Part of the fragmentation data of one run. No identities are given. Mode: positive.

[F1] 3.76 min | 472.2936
strong (>30%): 179.0651 295.2343 300.9309 311.1910 372.0562 398.2752 427.0236 431.0315 443.4931 448.0969

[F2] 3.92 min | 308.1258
strong (>30%): 308.1302
medium (5-30%): 238.9148 243.1767

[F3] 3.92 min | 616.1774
strong (>30%): 290.9289 557.1642 616.1733
medium (5-30%): 289.9486 351.9552 393.9685 496.9757 553.9916 555.1932 582.1263

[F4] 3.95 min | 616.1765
strong (>30%): 616.1769
medium (5-30%): 117.0938 287.9498 453.8126 478.8498 498.1511 500.1428 540.0172 557.1641 558.0032

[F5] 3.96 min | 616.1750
strong (>30%): 616.1814
medium (5-30%): 208.8927 225.9310 226.9791 299.1443 362.7507 523.7035 540.0092 557.1744 614.2790

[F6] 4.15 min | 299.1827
strong (>30%): 299.1862
medium (5-30%): 81.0717 182.9328 205.0446 226.0193 252.9465 279.1999 282.2884 295.9770

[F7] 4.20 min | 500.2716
strong (>30%): 361.2721 457.2327 458.2334 500.2777
medium (5-30%): 120.9684 157.1056 439.2156 440.2227 459.2297 484.2783

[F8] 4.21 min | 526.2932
strong (>30%): 385.2725 524.2768 526.2901
medium (5-30%): 107.0892 155.0096 311.2361 354.2852 386.2809 481.2321 508.2801

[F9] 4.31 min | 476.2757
strong (>30%): 433.2301 476.2709
medium (5-30%): 169.1262 315.1587 348.2312 407.3282 415.2224 434.2452 435.2436 462.2848

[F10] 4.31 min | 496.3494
strong (>30%): 184.0745
medium (5-30%): 185.0758 437.2056
weak (<5%): 124.9980 135.0034 151.0570 222.9406 280.1996 331.2382 456.2326

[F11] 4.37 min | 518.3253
strong (>30%): 184.0739 459.2467 518.3199
medium (5-30%): 86.0982 104.1080 146.9850 313.2690 437.0230 452.1946 460.2474

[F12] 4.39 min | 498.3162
strong (>30%): 184.0738 496.3419
medium (5-30%): 104.1078 185.0787 478.3265
weak (<5%): 496.2685

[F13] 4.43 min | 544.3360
strong (>30%): 104.1087 485.2639 544.3350
medium (5-30%): 184.0748 339.2924 430.9535 474.1464 482.9630 486.2672 542.4036

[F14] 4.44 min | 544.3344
strong (>30%): 104.1085 485.2597 486.2714 544.3389
medium (5-30%): 83.0288 86.0622 115.9688 237.9880 240.0963 508.2021

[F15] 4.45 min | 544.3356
strong (>30%): 485.2604 544.3359
medium (5-30%): 104.1081 318.9219 339.2919 446.2448 482.8206 486.2705 507.1322 526.1804

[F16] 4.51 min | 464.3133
strong (>30%): 464.3155
medium (5-30%): 123.0431 199.0712 286.8719 292.2969 310.3090 333.2402 385.1853 446.3009 447.2919

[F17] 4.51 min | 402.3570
strong (>30%): 283.2612
medium (5-30%): 115.9611 215.1193 216.9190 284.2722 301.2231 363.2269 369.0144 379.0222 383.2725

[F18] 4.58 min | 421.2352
strong (>30%): 421.2325
medium (5-30%): 146.9846 203.0485 321.1416 324.2317 324.6855 338.3419 340.1818 359.0851 419.1792

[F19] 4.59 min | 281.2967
strong (>30%): 281.2955
medium (5-30%): 128.1014 134.1020 240.0002 263.2296

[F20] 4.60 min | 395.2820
strong (>30%): 80.9497 135.0042 199.0743 257.2387 299.1723 353.1606 371.1967 393.1838 393.2401 393.2893

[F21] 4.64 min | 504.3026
strong (>30%): 461.2641 504.3059
medium (5-30%): 277.0685 318.2249 341.3138 377.2072 386.2251 443.2589 444.2676 462.2845

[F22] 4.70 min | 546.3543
strong (>30%): 487.2815 546.3526
medium (5-30%): 90.8882 104.1089 146.9829 184.0771 341.3117 461.1451 488.2714 543.2769

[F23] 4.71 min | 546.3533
strong (>30%): 487.2767 546.3594
medium (5-30%): 86.0988 104.1085 277.1751 340.1327 350.2065 399.1561 427.6675 488.2838

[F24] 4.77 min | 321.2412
strong (>30%): 321.2398
medium (5-30%): 176.0833 263.1247 275.1199 279.9897 292.2148 295.0034 317.1761 319.0150 319.1570

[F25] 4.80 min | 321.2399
strong (>30%): 321.2381
medium (5-30%): 319.2318
weak (<5%): 238.0724 278.7886 283.2813

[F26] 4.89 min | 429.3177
strong (>30%): 311.2961 429.3201
medium (5-30%): 82.9454 119.0878 259.1608 310.9877 313.2547 372.9610 395.3310 413.2765

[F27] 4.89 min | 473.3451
strong (>30%): 473.3476
medium (5-30%): 158.0994 162.0113 163.1447 194.9435 204.1050 279.9340 315.1794 348.2605 413.2174

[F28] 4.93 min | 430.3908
strong (>30%): 311.2919 430.3883
medium (5-30%): 173.0000 173.8751 271.2054 312.2972 340.2014 388.1790 409.2826 413.2739

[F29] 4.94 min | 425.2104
strong (>30%): 82.9462 166.0905 209.0695 239.8850 253.2493 346.2710 350.4294 365.1843 388.8266 423.3074

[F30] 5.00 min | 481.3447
strong (>30%): 481.3486
medium (5-30%): 75.8861 233.1545 295.2660 339.2478 349.2956 396.6770 423.3479 479.3479 479.3951

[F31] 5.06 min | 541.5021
strong (>30%): 541.4982
medium (5-30%): 184.8898 191.0441 253.0960 282.2874 290.2107 393.3055 452.4276 520.7462 523.4962

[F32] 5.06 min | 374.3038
strong (>30%): 374.3023
medium (5-30%): 132.9877 174.0120 193.0856 229.0422 235.0690 269.1909 286.1894 291.2318 335.1979

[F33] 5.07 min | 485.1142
strong (>30%): 485.1125
medium (5-30%): 101.0673 182.9151 197.1160 261.1440 281.2511 299.2661 368.8066 370.0312 451.2963

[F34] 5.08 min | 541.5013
strong (>30%): 541.5020
medium (5-30%): 145.0140 152.0933 234.9375 250.8014 311.2966 336.9250 405.7464 423.2451 493.5506

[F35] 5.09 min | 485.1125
strong (>30%): 485.1068
medium (5-30%): 81.0734 110.9193 125.1366 135.1155 299.2469 340.0571 341.3163 406.8282 449.3629

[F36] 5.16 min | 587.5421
strong (>30%): 587.5479
medium (5-30%): 127.0715 213.1138 256.8150 264.8565 343.2314 345.1607 356.7649 444.1311 529.3887

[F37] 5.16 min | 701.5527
strong (>30%): 184.0732
medium (5-30%): 185.0778 262.2521 305.9789 310.0881 327.0767 515.1818 649.6730 698.2293 701.5604

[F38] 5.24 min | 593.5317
strong (>30%): 575.5264 593.5314
medium (5-30%): 107.0857 311.2397 461.3710 481.2641 533.3102 576.5248 577.5229 590.1622

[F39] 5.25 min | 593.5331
strong (>30%): 575.5354 593.5344
medium (5-30%): 121.1031 217.1941 245.2225 337.1755 562.3611 576.5175 590.3747 590.4449

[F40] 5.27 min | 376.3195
strong (>30%): 376.3165
medium (5-30%): 139.0763 336.2001 337.1903
weak (<5%): 198.8050 337.1606 374.3336

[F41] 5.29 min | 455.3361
strong (>30%): 455.3319
medium (5-30%): 193.1251 197.1524 263.2445 281.2428 349.3526 359.1508 377.3444 395.3412 403.3152

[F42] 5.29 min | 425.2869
strong (>30%): 425.2874
medium (5-30%): 111.0800 167.0405 236.1728 243.2093 296.1494 367.2127 407.1482
weak (<5%): 242.8505 363.3287

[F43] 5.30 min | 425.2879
strong (>30%): 425.2859
medium (5-30%): 125.0956 151.1477 267.1660 272.2051 284.1842 296.7964 341.3254 369.3320 404.3163

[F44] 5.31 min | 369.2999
strong (>30%): 369.2986
medium (5-30%): 311.1429 323.9822 324.3197 339.1771 353.3155 359.2350
weak (<5%): 186.8924

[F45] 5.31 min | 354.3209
strong (>30%): 313.2953 331.3040 332.3067
medium (5-30%): 77.0058 117.0764 131.0878 132.0952 147.0845 272.8841 295.2794

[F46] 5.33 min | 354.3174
strong (>30%): 313.2915 331.3041 354.3217
medium (5-30%): 77.0052 117.0722 131.0885 147.0833 295.2876 332.3054 349.3280

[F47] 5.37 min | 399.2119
strong (>30%): 399.2130
medium (5-30%): 118.9802 156.1433 170.9999 184.2000 307.2605 331.2976 364.1843 384.3220 397.2125

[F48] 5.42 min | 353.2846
strong (>30%): 89.0417 113.0789 149.0901 189.0031 209.0843 310.3029 319.2967 331.3035 351.1434 351.2459

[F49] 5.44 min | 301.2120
strong (>30%): 301.2128
medium (5-30%): 85.1053 110.1087 119.0942 121.1112 258.2530 276.2617 299.1905
weak (<5%): 83.0841 276.0672

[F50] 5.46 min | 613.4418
strong (>30%): 613.4371
medium (5-30%): 138.9079 158.9567 281.0825 382.9265 530.4672 584.3130 596.5392 610.5892 611.4427

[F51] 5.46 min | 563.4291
strong (>30%): 339.2508 563.4272
medium (5-30%): 247.1699 340.2528 561.4125
weak (<5%): 282.2814 299.3156 310.3137 327.3303 387.7855

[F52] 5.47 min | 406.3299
strong (>30%): 406.3245
medium (5-30%): 269.0670 295.1199 297.0237 360.3246 361.3284
weak (<5%): 284.1679 291.1570 387.7878 401.9981

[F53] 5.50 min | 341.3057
strong (>30%): 341.3040
medium (5-30%): 98.1069 127.1151 158.9763 171.0037 172.0332 187.0034 210.0811 236.1252 261.1124

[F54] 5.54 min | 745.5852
strong (>30%): 381.2994 382.3020 383.3058 387.2768 387.7765 388.2749 566.4284
medium (5-30%): 341.3068 384.3058 388.7747

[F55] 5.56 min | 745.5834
strong (>30%): 381.2978 382.3022 383.3035 387.2763 387.7786 388.2773 566.4332 566.9305 567.4286
medium (5-30%): 341.3056

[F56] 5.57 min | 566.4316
strong (>30%): 282.2774 310.3108 387.2846 387.7766 563.4242
medium (5-30%): 157.0892 299.3113 309.3242 341.3036 564.4297

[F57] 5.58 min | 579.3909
strong (>30%): 381.2976 577.4818 579.3912
medium (5-30%): 183.1413 382.3047 392.3638 523.4485 559.4778 560.4726 564.3629

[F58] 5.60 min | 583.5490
strong (>30%): 583.5499
medium (5-30%): 127.1144 221.1174 225.1015 298.3126 472.3550 480.5228 493.1361 521.1374 558.1865

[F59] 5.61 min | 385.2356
strong (>30%): 385.2339
medium (5-30%): 139.1367 182.8965 251.0246 336.1879 338.3473 364.7840 373.2967 383.0819 383.3036

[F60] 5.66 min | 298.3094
strong (>30%): 298.3118
medium (5-30%): 165.0556

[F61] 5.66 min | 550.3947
strong (>30%): 165.0933
medium (5-30%): 79.0565 123.1186 166.0965 197.0883 337.1433 411.2191 426.7493 533.4586 547.4291

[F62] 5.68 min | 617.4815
strong (>30%): 540.0018 615.4546 617.4774
medium (5-30%): 225.9285 243.9398 290.9343 393.9677 455.9807 477.9948 558.0142

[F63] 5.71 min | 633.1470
strong (>30%): 633.1483
medium (5-30%): 372.1040
weak (<5%): 187.9054 202.0728 211.0295 224.0710 249.2581 355.0707 445.3209 573.3842

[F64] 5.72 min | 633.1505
strong (>30%): 633.1521
medium (5-30%): 373.0972
weak (<5%): 282.0539 316.0951 355.0676 356.0673 357.0683 371.1018 374.0904 445.1125

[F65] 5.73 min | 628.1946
strong (>30%): 223.0628 355.0692 356.0710 371.1019 372.1022
medium (5-30%): 225.0416 297.0860 341.0182 373.0982 445.1212

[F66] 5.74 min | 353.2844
strong (>30%): 353.2807
medium (5-30%): 99.0637 331.3007 332.3051 349.3114
weak (<5%): 95.0136 151.1514 313.3047 326.0877 350.3226

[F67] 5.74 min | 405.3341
strong (>30%): 405.3358
medium (5-30%): 233.0765 403.3178
weak (<5%): 95.0857 156.1563 289.1740 316.2492 335.3071 360.3165 367.3257

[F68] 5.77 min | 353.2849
strong (>30%): 353.2797
medium (5-30%): 309.2670 313.2874 314.3027
weak (<5%): 81.0744 109.1018 127.0941 331.3110 332.3061 351.1495

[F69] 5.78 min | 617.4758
strong (>30%): 617.4745
medium (5-30%): 337.2352 615.4629
weak (<5%): 315.1370 329.2484 330.2455 331.9500 338.2352 339.2539 540.0067

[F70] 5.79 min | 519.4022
strong (>30%): 239.1621 519.4025
medium (5-30%): 240.1655 303.2287 304.2317 517.3906
weak (<5%): 241.1701

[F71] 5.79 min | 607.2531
strong (>30%): 309.1205 607.2500
medium (5-30%): 277.1334 308.1011 311.1230 321.1184 433.3769 605.2373 605.4210 605.4670

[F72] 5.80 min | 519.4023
strong (>30%): 239.1627 519.4034
medium (5-30%): 240.1633 303.2325 517.3818
weak (<5%): 237.1503 241.1634 257.1734 304.2457 469.4189

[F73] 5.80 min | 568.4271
strong (>30%): 568.4280
medium (5-30%): 138.1056 172.1258 173.1296 183.1165 185.1312 200.1605 338.2571 476.3674 566.4122

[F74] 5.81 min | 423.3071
strong (>30%): 423.3110
medium (5-30%): 173.0082 359.2053 377.2057 379.2161 395.2302 397.2223 403.3536 421.3363 421.3777

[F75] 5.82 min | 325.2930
strong (>30%): 325.2948
medium (5-30%): 75.0266 113.1321 116.0619 133.0619 157.0655 243.8818 267.2711 277.1432 323.1776

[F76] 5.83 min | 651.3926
strong (>30%): 651.3843
medium (5-30%): 101.0650 113.0734 133.1006 211.0590 220.0810 264.1846 381.3228 648.4175 648.5248

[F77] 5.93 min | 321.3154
strong (>30%): 321.3142
medium (5-30%): 97.1011 122.1063 137.1338 179.0705 188.9955 219.2058 221.2301 303.3018 304.3036

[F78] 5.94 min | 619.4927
strong (>30%): 619.4891
medium (5-30%): 331.9547 339.2498 340.2548 393.9642 413.9734 415.9749 540.0062 558.0148 617.4729

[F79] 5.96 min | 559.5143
strong (>30%): 559.5145
medium (5-30%): 235.1693
weak (<5%): 85.1038 135.9810 185.1377 242.9965 351.2405 441.3616 525.4657 543.4921

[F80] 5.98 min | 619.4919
strong (>30%): 619.4929
medium (5-30%): 339.2515 340.2517 393.9685 455.9846 475.9959 477.9893 540.0049 558.0192 617.4790

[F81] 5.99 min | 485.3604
strong (>30%): 485.3587
medium (5-30%): 120.0791 184.8865 190.0475 343.2150 350.8836 395.2539 481.4560 483.3583 483.4619

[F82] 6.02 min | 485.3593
strong (>30%): 485.3616
medium (5-30%): 83.0229 125.0569 159.0244 190.9046 207.0837 329.8062 376.8103 427.3109 443.3497

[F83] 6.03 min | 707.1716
strong (>30%): 707.1685
medium (5-30%): 447.1194
weak (<5%): 149.0423 225.0498 306.8376 356.0706 373.0888 409.2538 472.1416 571.3743

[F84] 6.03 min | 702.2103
strong (>30%): 223.0657 262.2533 281.0530 355.0715 357.0711 371.1075 372.1116 429.0957 431.0925 446.1178

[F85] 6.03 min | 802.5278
strong (>30%): 184.0726 802.5310
medium (5-30%): 146.9819 213.0743 619.4777 620.4731 743.4607 744.4963 746.4694 769.1246

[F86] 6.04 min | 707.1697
strong (>30%): 707.1691
weak (<5%): 355.0721 356.0663 357.0718 359.0229 371.0934 372.1020 373.0995 431.0876 447.1182

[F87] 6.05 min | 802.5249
strong (>30%): 184.0741 743.4697 802.5349
medium (5-30%): 118.0883 519.3094 620.4691 755.4771 756.5168 757.9548 800.5160

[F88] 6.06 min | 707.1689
strong (>30%): 707.1697
weak (<5%): 152.1539 355.0758 356.0686 371.1033 373.1245 374.0946 432.0915 447.1156 705.3875

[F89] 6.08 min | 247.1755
strong (>30%): 124.0886
medium (5-30%): 80.9483 125.0955 165.1128 189.1143 191.0020
weak (<5%): 107.9681

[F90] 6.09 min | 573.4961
strong (>30%): 573.4941
medium (5-30%): 80.9448 85.0672 145.0979 256.2151 277.1959 295.1905 513.3614 559.4687 571.2667

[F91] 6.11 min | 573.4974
strong (>30%): 573.4979
medium (5-30%): 94.0792 107.9673 143.0883 199.1462 385.3865 457.3638 570.4368 571.4055 571.4478

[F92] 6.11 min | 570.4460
strong (>30%): 158.1061 160.1179 161.1331 201.1638 223.1550 263.1808 478.3752 531.4489 568.5743 570.4511

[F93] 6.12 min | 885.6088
strong (>30%): 885.6073
medium (5-30%): 233.1857 365.1068
weak (<5%): 191.9007 229.1315 347.0787 353.1298 411.2013 846.6440 867.4086

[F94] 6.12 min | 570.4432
strong (>30%): 95.0850 97.0637 145.1024 187.1475 238.1648 333.2494 483.3689 568.4321 568.5711 570.4412

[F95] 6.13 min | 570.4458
strong (>30%): 145.1038 171.1233 198.1365 568.4068 570.4442
medium (5-30%): 135.0665 141.0748 224.1543 363.2677 568.5684

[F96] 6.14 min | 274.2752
strong (>30%): 274.2726
medium (5-30%): 80.9492 88.0795 104.9436 118.9676 140.0514 184.9824 215.0638 256.1214 256.2673

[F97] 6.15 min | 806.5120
strong (>30%): 184.0742 806.5051
medium (5-30%): 180.1237 186.0788 219.1742 370.1620 762.8356 802.5341 803.5081 804.5590

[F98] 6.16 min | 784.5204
strong (>30%): 184.0733 219.1762 780.5560 781.5578
medium (5-30%): 125.0011 220.1778 559.5238 780.5120 782.5547 784.5156

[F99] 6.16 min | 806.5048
strong (>30%): 184.0737 806.5065
medium (5-30%): 219.1783 370.1758 371.1913 386.8617 588.3143 743.4467 802.5420 803.5400

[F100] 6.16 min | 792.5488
strong (>30%): 651.5366 652.5367 792.5530
medium (5-30%): 166.0621 305.2363 383.2664 430.3844 433.0911 653.5266 772.5344

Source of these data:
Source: Homo sapiens
Mass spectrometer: maXis
Preparation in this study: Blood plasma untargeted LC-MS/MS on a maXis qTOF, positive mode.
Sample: clinical group: after antibiotics; material: blood plasma; time: 360 min after dosing; treatment: probe drugs (omeprazole, dextromethorphan, caffeine, midazolam)
Title: INN - Drug Metabolism Blood
Keywords: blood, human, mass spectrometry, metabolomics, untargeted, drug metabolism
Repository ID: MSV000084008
